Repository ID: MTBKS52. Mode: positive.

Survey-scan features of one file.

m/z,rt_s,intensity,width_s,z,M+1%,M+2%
358.803,586,4.1e0,6,-,-,-
114.977,587,9.1e0,2,-,-,-
139.990,587,3.5e1,13,-,-,-
145.937,587,1.3e1,6,-,-,-
178.996,587,3.0e0,6,-,-,-
111.457,587,2.0e0,5,-,-,-
169.984,588,2.4e1,5,-,-,-
117.962,588,1.0e1,12,-,-,-
101.506,588,8.1e0,3,-,-,-
100.016,588,6.1e0,5,-,-,-
171.996,589,1.5e1,2,-,-,-
163.997,589,6.1e0,5,-,-,-
153.986,590,1.4e1,4,-,-,-
111.457,590,2.0e0,5,-,-,-
102.091,590,6.1e0,5,-,-,-
187.961,592,8.1e0,4,-,-,-
124.962,592,6.1e0,6,-,-,-
301.905,592,3.0e0,5,-,-,-
112.961,592,1.5e1,8,-,-,-
159.966,592,1.4e1,5,-,-,-
129.956,592,5.1e0,6,-,-,-
182.983,593,3.5e1,4,-,-,-
184.986,593,2.9e1,10,-,-,-
101.071,593,8.1e0,3,-,-,-
102.010,593,3.0e0,5,-,-,-
127.966,594,6.1e0,3,-,-,-
101.504,594,6.1e0,5,-,-,-
137.995,594,5.0e0,5,-,-,-
111.983,594,2.6e1,10,-,-,-
127.971,594,7.1e0,8,-,-,-
169.980,595,2.4e1,7,-,-,-
245.881,595,5.1e0,4,-,-,-
163.984,595,3.0e0,3,-,-,-
140.998,595,1.4e1,4,-,-,-
156.967,595,1.4e1,5,-,-,-
125.981,595,5.1e0,4,-,-,-
101.508,596,8.1e0,5,-,-,-
154.992,597,2.9e1,5,-,-,-
303.892,597,1.4e1,4,-,-,-
165.984,597,1.2e1,4,-,-,-
109.022,597,5.1e0,7,-,-,-
102.132,597,4.1e0,5,-,-,-
242.881,597,9.1e0,4,-,-,-
176.977,597,7.1e0,3,-,-,-
137.961,597,4.1e0,4,-,-,-
109.517,598,4.1e0,6,-,-,-
241.889,598,3.0e1,5,-,-,-
111.522,598,2.9e1,25,-,-,-
144.983,598,6.1e0,4,-,-,-
101.012,599,6.1e0,4,-,-,-
415.212,600,1.6e1,7,-,-,-
130.011,600,7.1e0,5,-,-,-
463.784,600,2.0e0,4,-,-,-
142.991,601,6.1e0,3,-,-,-
139.989,601,3.0e1,4,-,-,-
169.975,601,1.9e1,4,-,-,-
153.967,602,9.6e0,5,-,-,-
284.906,602,6.8e0,4,-,-,-
420.794,602,4.1e0,5,-,-,-
182.201,602,3.0e0,2,-,-,-
346.293,602,1.5e1,2,-,-,-
100.012,602,9.1e0,10,-,-,-
142.961,602,8.5e0,4,-,-,-
176.974,602,4.1e0,3,-,-,-
102.509,602,3.0e0,5,-,-,-
148.464,602,2.0e0,5,-,-,-
171.998,603,1.6e1,12,-,-,-
183.967,603,5.1e0,3,-,-,-
460.264,603,4.1e0,4,-,-,-
115.966,603,2.4e1,10,-,-,-
101.080,604,6.1e0,4,-,-,-
109.519,604,5.1e0,4,-,-,-
182.984,604,2.4e1,5,-,-,-
149.960,604,6.6e0,5,-,-,-
109.021,604,4.1e0,7,-,-,-
111.985,605,3.0e1,7,-,-,-
100.015,605,8.1e0,4,-,-,-
276.881,605,3.0e0,6,-,-,-
147.969,605,1.0e1,6,-,-,-
184.989,606,3.7e1,8,-,-,-
274.860,606,8.1e0,5,-,-,-
101.010,606,8.0e0,4,-,-,-
153.001,606,6.1e0,5,-,-,-
503.287,606,3.0e0,4,-,-,-
101.507,606,6.1e0,6,-,-,-
102.030,606,5.1e0,6,-,-,-
109.104,606,4.1e0,4,-,-,-
187.975,607,5.1e0,5,-,-,-
111.989,607,2.4e1,4,-,-,-
101.005,608,5.1e0,4,-,-,-
241.885,609,3.5e1,12,-,-,-
111.519,609,2.5e1,13,-,-,-
158.003,609,9.5e0,4,-,-,-
112.517,609,1.2e1,4,-,-,-
199.987,609,8.4e0,4,-,-,-
102.008,609,5.1e0,6,-,-,-
110.524,609,5.1e0,5,-,-,-
169.976,610,1.7e1,11,-,-,-
114.967,610,9.9e0,5,-,-,-
694.411,610,1.6e1,4,-,-,-
243.883,610,1.2e1,5,-,-,-
125.971,610,1.0e1,5,-,-,-
135.113,610,8.4e0,4,-,-,-
101.970,610,3.0e0,6,-,-,-
283.908,611,3.0e0,3,-,-,-
367.151,611,2.1e1,6,-,-,-
497.323,611,1.9e1,4,-,-,-
112.964,612,1.2e1,4,-,-,-
184.984,614,2.7e1,6,-,-,-
354.272,614,1.2e1,4,-,-,-
144.985,614,1.0e1,8,-,-,-
140.996,614,1.8e1,2,-,-,-
146.963,614,3.0e0,4,-,-,-
163.987,615,7.1e0,6,-,-,-
133.087,615,2.0e0,7,-,-,-
155.981,615,5.1e0,4,-,-,-
505.249,615,2.0e0,7,-,-,-
182.981,616,3.6e1,6,-,-,-
730.287,616,1.7e1,3,-,-,-
153.990,616,9.1e0,9,-,-,-
117.942,616,8.7e0,5,-,-,-
112.088,616,4.1e0,4,-,-,-
265.869,616,4.1e0,3,-,-,-
258.891,616,1.7e1,6,-,-,-
139.988,617,3.5e1,11,-,-,-
171.149,617,3.0e0,5,-,-,-
114.016,617,3.0e0,6,-,-,-
165.990,617,1.3e1,8,-,-,-
184.988,618,3.1e1,7,-,-,-
199.992,618,1.0e1,5,-,-,-
171.996,618,1.0e1,4,-,-,-
142.960,618,5.1e0,3,-,-,-
241.888,618,3.5e1,16,-,-,-
335.254,618,1.5e1,4,-,-,-
141.000,618,1.4e1,7,-,-,-
166.997,618,5.1e0,4,-,-,-
113.016,619,1.7e1,19,-,-,-
213.896,619,6.1e0,4,-,-,-
113.514,619,4.1e0,3,-,-,-
271.880,619,2.0e0,6,-,-,-
191.180,619,6.1e0,6,-,-,-
103.968,619,4.1e0,9,-,-,-
151.097,619,3.0e0,4,-,-,-
148.470,619,3.0e0,4,-,-,-
347.300,620,5.1e0,6,-,-,-
114.016,620,3.0e0,6,-,-,-
480.299,620,3.0e0,6,-,-,-
128.951,621,3.4e1,4,-,-,-
138.987,621,7.1e0,4,-,-,-
101.072,621,6.1e0,8,-,-,-
109.103,621,2.0e0,3,-,-,-
156.972,621,1.6e1,8,-,-,-
117.960,622,1.1e1,5,-,-,-
243.890,623,1.6e1,5,-,-,-
101.011,623,4.1e0,5,-,-,-
116.982,623,4.1e0,5,-,-,-
286.121,623,5.1e0,3,-,-,-
452.240,623,5.1e0,7,-,-,-
203.045,623,2.0e0,5,-,-,-
258.891,624,1.8e1,3,-,-,-
659.372,624,1.6e1,6,-,-,-
145.939,624,1.2e1,3,-,-,-
267.870,624,2.0e0,4,-,-,-
184.987,624,2.9e1,3,-,-,-
159.961,624,7.1e0,5,-,-,-
153.127,624,6.1e0,4,-,-,-
660.388,624,5.1e0,3,-,-,-
532.021,624,2.0e0,4,-,-,-
169.977,625,2.0e1,7,-,-,-
110.521,625,5.1e0,4,-,-,-
149.021,625,2.0e0,6,-,-,-
204.967,625,4.1e0,5,-,-,-
354.279,626,3.0e1,7,-,-,-
100.015,626,7.9e0,4,-,-,-
135.126,626,6.1e0,4,-,-,-
131.968,626,5.1e0,6,-,-,-
728.290,626,2.0e0,4,-,-,-
112.518,627,2.1e1,5,-,-,-
114.019,627,8.1e0,4,-,-,-
694.409,627,3.2e1,7,-,-,-
115.967,627,3.0e1,10,-,-,-
695.401,627,1.5e1,5,-,-,-
367.655,627,1.2e1,4,-,-,-
125.961,627,6.1e0,6,-,-,-
101.515,627,3.0e0,5,-,-,-
365.139,627,3.0e0,4,-,-,-
114.015,628,7.1e0,5,-,-,-
155.986,628,3.0e0,4,-,-,-
366.157,628,1.2e1,6,-,-,-
163.993,629,1.0e1,4,-,-,-
733.311,629,7.1e0,5,-,-,-
125.961,629,6.1e0,6,-,-,-
108.015,629,3.0e0,4,-,-,-
100.011,630,1.2e1,4,-,-,-
101.007,630,7.1e0,3,-,-,-
779.308,630,5.1e0,4,-,-,-
699.354,630,2.9e1,6,-,-,-
185.994,630,8.1e0,4,-,-,-
137.963,630,4.3e0,4,-,-,-
404.371,630,4.1e0,5,-,-,-
241.886,631,3.2e1,6,-,-,-
140.996,631,2.3e1,5,-,-,-
158.004,631,1.6e1,5,-,-,-
159.970,631,1.4e1,7,-,-,-
165.982,631,1.2e1,5,-,-,-
701.363,631,8.1e0,7,-,-,-
272.868,631,2.0e0,4,-,-,-
195.134,631,2.0e0,4,-,-,-
115.966,632,2.4e1,6,-,-,-
112.086,632,2.0e0,4,-,-,-
239.895,632,9.1e0,4,-,-,-
125.973,633,9.1e0,4,-,-,-
335.266,633,2.1e1,5,-,-,-
354.276,634,2.2e1,3,-,-,-
286.628,634,8.8e0,4,-,-,-
618.234,634,5.1e0,8,-,-,-
109.021,634,3.0e0,3,-,-,-
182.983,634,3.2e1,7,-,-,-
112.960,634,2.0e1,5,-,-,-
137.987,634,7.8e0,4,-,-,-
522.256,634,5.1e0,3,-,-,-
331.883,634,2.0e0,5,-,-,-
695.416,635,1.2e1,4,-,-,-
138.982,635,5.3e0,4,-,-,-
127.972,635,4.1e0,3,-,-,-
420.318,635,3.0e0,4,-,-,-
139.005,635,6.1e0,3,-,-,-
452.244,636,1.5e1,3,-,-,-
100.010,636,9.1e0,3,-,-,-
143.037,636,3.5e0,6,-,-,-
618.284,636,3.0e0,8,-,-,-
108.962,636,3.0e0,7,-,-,-
492.281,636,2.5e1,4,-,-,-
114.972,636,1.0e1,7,-,-,-
169.983,637,2.0e1,4,-,-,-
130.008,637,7.1e0,5,-,-,-
101.065,637,6.1e0,7,-,-,-
432.227,637,5.1e0,9,-,-,-
731.300,638,1.5e1,4,-,-,-
199.986,638,6.8e0,3,-,-,-
140.959,638,6.1e0,4,-,-,-
109.019,638,3.0e0,4,-,-,-
154.992,639,2.4e1,5,-,-,-
111.984,639,2.1e1,6,-,-,-
111.687,639,4.1e0,4,-,-,-
149.021,639,3.0e0,4,-,-,-
139.992,640,3.7e1,6,-,-,-
171.999,640,1.0e1,9,-,-,-
147.971,640,7.1e0,9,-,-,-
171.995,641,1.3e1,5,-,-,-
158.009,641,1.2e1,5,-,-,-
274.869,641,6.1e0,6,-,-,-
275.914,641,3.0e0,4,-,-,-
145.968,641,9.9e0,5,-,-,-
617.258,641,9.1e0,4,-,-,-
154.996,642,1.8e1,4,-,-,-
103.961,642,7.1e0,3,-,-,-
101.007,642,4.1e0,6,-,-,-
112.517,642,1.8e1,10,-,-,-
124.960,642,8.1e0,4,-,-,-
358.816,642,3.0e0,6,-,-,-
169.976,643,1.8e1,9,-,-,-
101.073,643,7.1e0,8,-,-,-
163.989,643,6.1e0,7,-,-,-
102.126,643,4.8e0,5,-,-,-
142.956,643,4.1e0,5,-,-,-
353.275,644,3.4e1,4,-,-,-
254.922,644,4.1e0,4,-,-,-
111.640,644,2.0e0,6,-,-,-
140.998,644,1.4e1,7,-,-,-
367.653,644,9.6e0,4,-,-,-
286.880,644,5.8e0,4,-,-,-
110.522,645,6.1e0,5,-,-,-
101.007,645,4.1e0,6,-,-,-
122.968,645,3.0e0,5,-,-,-
111.983,645,2.5e1,11,-,-,-
187.965,645,6.1e0,6,-,-,-
100.013,646,1.0e1,9,-,-,-
354.286,647,6.1e0,4,-,-,-
100.958,647,6.1e0,2,-,-,-
102.033,647,5.1e0,3,-,-,-
520.981,647,4.1e0,5,-,-,-
699.366,647,1.4e1,5,-,-,-
163.995,647,8.1e0,5,-,-,-
117.961,648,1.3e1,11,-,-,-
169.988,648,1.3e1,3,-,-,-
143.964,649,3.2e1,14,-,-,-
112.963,650,1.4e1,9,-,-,-
116.958,650,3.0e0,4,-,-,-
223.992,650,9.1e0,6,-,-,-
101.075,650,6.1e0,4,-,-,-
179.004,650,5.1e0,3,-,-,-
113.515,651,3.0e0,2,-,-,-
182.980,651,3.6e1,10,-,-,-
130.010,651,8.1e0,6,-,-,-
125.965,652,6.1e0,5,-,-,-
102.507,652,3.0e0,7,-,-,-
154.996,652,2.1e1,6,-,-,-
142.996,652,8.8e0,3,-,-,-
208.943,652,3.0e0,5,-,-,-
113.016,653,2.5e1,6,-,-,-
112.518,653,1.9e1,18,-,-,-
126.962,653,7.1e0,6,-,-,-
527.241,653,4.1e0,2,-,-,-
286.628,653,4.1e0,2,-,-,-
270.903,654,4.1e0,5,-,-,-
243.890,655,1.5e1,6,-,-,-
101.516,655,5.1e0,5,-,-,-
111.278,655,2.0e0,6,-,-,-
165.990,655,1.5e1,7,-,-,-
124.959,655,7.1e0,4,-,-,-
259.209,655,4.1e0,3,-,-,-
115.971,656,2.6e1,5,-,-,-
389.807,656,4.1e0,4,-,-,-
262.874,656,3.0e0,5,-,-,-
102.507,656,3.0e0,7,-,-,-
359.797,656,3.0e0,3,-,-,-
334.250,656,2.8e1,4,-,-,-
159.967,656,1.5e1,6,-,-,-
140.999,656,1.5e1,2,-,-,-
145.926,656,8.5e0,6,-,-,-
144.976,656,7.1e0,4,-,-,-
184.986,657,3.7e1,14,-,-,-
505.260,657,3.5e1,19,-,-,-
109.519,657,6.1e0,3,-,-,-
137.986,658,6.9e0,4,-,-,-
640.087,658,3.0e0,3,-,-,-
487.246,658,2.5e1,5,-,-,-
114.014,658,8.1e0,3,-,-,-
101.009,658,4.1e0,4,-,-,-
117.938,659,6.1e0,4,-,-,-
640.087,659,3.0e0,3,-,-,-
278.214,659,7.1e0,4,-,-,-
648.210,659,3.0e0,6,-,-,-
273.165,660,3.0e0,5,-,-,-
115.967,660,2.4e1,8,-,-,-
243.887,660,2.0e1,8,-,-,-
225.001,660,2.0e0,4,-,-,-
143.962,661,3.1e1,5,-,-,-
577.264,661,1.2e1,4,-,-,-
101.069,661,1.2e1,8,-,-,-
156.995,661,1.1e1,7,-,-,-
102.512,661,3.0e0,4,-,-,-
156.964,661,1.1e1,5,-,-,-
285.912,661,5.1e0,2,-,-,-
140.953,662,1.0e1,3,-,-,-
641.107,663,2.0e0,4,-,-,-
109.019,663,6.1e0,6,-,-,-
124.951,663,4.1e0,5,-,-,-
291.862,663,3.0e0,3,-,-,-
467.112,664,7.1e0,4,-,-,-
518.332,664,6.1e0,4,-,-,-
142.999,664,5.1e0,3,-,-,-
111.722,664,2.0e0,4,-,-,-
254.906,664,5.4e0,3,-,-,-
241.886,665,2.9e1,4,-,-,-
145.958,665,1.6e1,4,-,-,-
111.984,666,1.9e1,20,-,-,-
112.517,667,1.9e1,5,-,-,-
580.301,667,1.7e1,3,-,-,-
113.017,667,1.5e1,5,-,-,-
101.072,667,1.2e1,10,-,-,-
130.007,667,8.1e0,2,-,-,-
114.017,668,6.1e0,6,-,-,-
452.240,668,1.8e1,4,-,-,-
156.990,668,1.5e1,5,-,-,-
125.969,668,6.1e0,3,-,-,-
114.964,668,5.1e0,3,-,-,-
179.993,669,2.0e0,4,-,-,-
632.194,669,1.7e1,8,-,-,-
129.956,669,3.0e0,4,-,-,-
139.467,670,6.1e0,7,-,-,-
184.990,670,3.6e1,3,-,-,-
100.013,670,1.3e1,8,-,-,-
101.505,670,1.0e1,4,-,-,-
110.522,670,8.3e0,11,-,-,-
633.205,671,1.9e1,8,-,-,-
141.000,671,1.7e1,5,-,-,-
101.010,671,5.1e0,11,-,-,-
113.016,672,1.9e1,6,-,-,-
337.269,672,1.4e1,5,-,-,-
452.224,673,1.5e1,4,-,-,-
165.988,673,1.3e1,4,-,-,-
112.962,673,1.3e1,5,-,-,-
117.962,673,1.1e1,8,-,-,-
137.968,673,5.2e0,4,-,-,-
169.979,673,1.7e1,7,-,-,-
580.292,673,1.2e1,3,-,-,-
125.980,674,7.1e0,4,-,-,-
334.245,674,3.4e1,7,-,-,-
102.506,675,3.0e0,4,-,-,-
115.964,675,2.1e1,4,-,-,-
280.094,675,5.1e0,5,-,-,-
527.241,676,3.0e1,6,-,-,-
559.185,676,2.3e1,6,-,-,-
158.006,676,1.4e1,2,-,-,-
241.889,676,3.4e1,4,-,-,-
140.996,676,2.1e1,4,-,-,-
145.951,676,1.5e1,6,-,-,-
143.965,677,2.3e1,4,-,-,-
